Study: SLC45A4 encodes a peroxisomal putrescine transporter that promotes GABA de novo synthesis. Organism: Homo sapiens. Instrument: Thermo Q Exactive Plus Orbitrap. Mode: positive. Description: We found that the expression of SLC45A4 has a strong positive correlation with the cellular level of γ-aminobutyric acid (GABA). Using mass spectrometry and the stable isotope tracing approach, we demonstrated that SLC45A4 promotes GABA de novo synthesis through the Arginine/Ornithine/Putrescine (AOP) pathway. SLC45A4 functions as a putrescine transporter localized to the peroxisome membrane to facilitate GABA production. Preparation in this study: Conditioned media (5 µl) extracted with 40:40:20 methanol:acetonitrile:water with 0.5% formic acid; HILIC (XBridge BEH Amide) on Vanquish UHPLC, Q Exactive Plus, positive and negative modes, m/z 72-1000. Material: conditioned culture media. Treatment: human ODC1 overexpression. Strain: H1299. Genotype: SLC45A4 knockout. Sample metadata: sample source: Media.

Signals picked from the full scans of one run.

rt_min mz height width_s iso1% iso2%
4.59 557.917 8.6e5 2 17 -
4.59 554.906 5.1e6 3 18 4
4.59 571.933 3.9e6 3 21 4
4.59 537.879 1.4e6 3 16 -
4.59 578.906 1.1e6 3 24 4
4.59 552.911 1.0e6 3 15 -
4.59 569.937 6.9e5 3 - -
4.59 597.913 3.7e5 3 - -
4.61 337.104 5.7e5 41 - -
4.65 557.917 4.7e5 3 - -
4.71 554.906 6.7e6 2 18 4
4.71 571.933 4.8e6 2 19 5
4.71 537.879 1.8e6 2 - -
4.71 578.906 1.5e6 2 22 5
4.71 552.911 1.2e6 2 18 -
4.71 569.937 9.0e5 2 17 -
4.71 540.891 6.3e5 2 - -
4.71 597.913 5.9e5 2 21 -
4.71 614.939 5.6e5 2 20 -
4.71 535.884 3.5e5 3 18 -
4.72 133.032 4.4e5 17 - -
4.72 209.102 3.5e5 12 10 -
4.74 150.059 3.4e6 18 6 5
4.75 231.084 5.9e5 8 9 -
4.75 375.099 3.6e5 11 - -
4.78 353.117 2.6e6 16 17 4
4.78 419.276 7.3e5 36 - -
4.85 554.906 3.1e6 3 18 -
4.85 578.906 7.6e5 2 - -
4.85 572.935 4.2e5 3 - -
4.89 176.140 6.0e5 13 - -
4.89 118.087 8.1e6 13 6 -
4.96 554.906 5.2e6 3 18 4
4.96 571.933 3.4e6 3 20 5
4.96 537.879 1.5e6 3 18 4
4.96 578.906 1.3e6 3 21 -
4.96 552.911 9.9e5 3 14 -
4.96 569.937 6.2e5 3 - -
4.96 597.912 4.9e5 3 - -
4.96 614.939 4.2e5 3 20 -
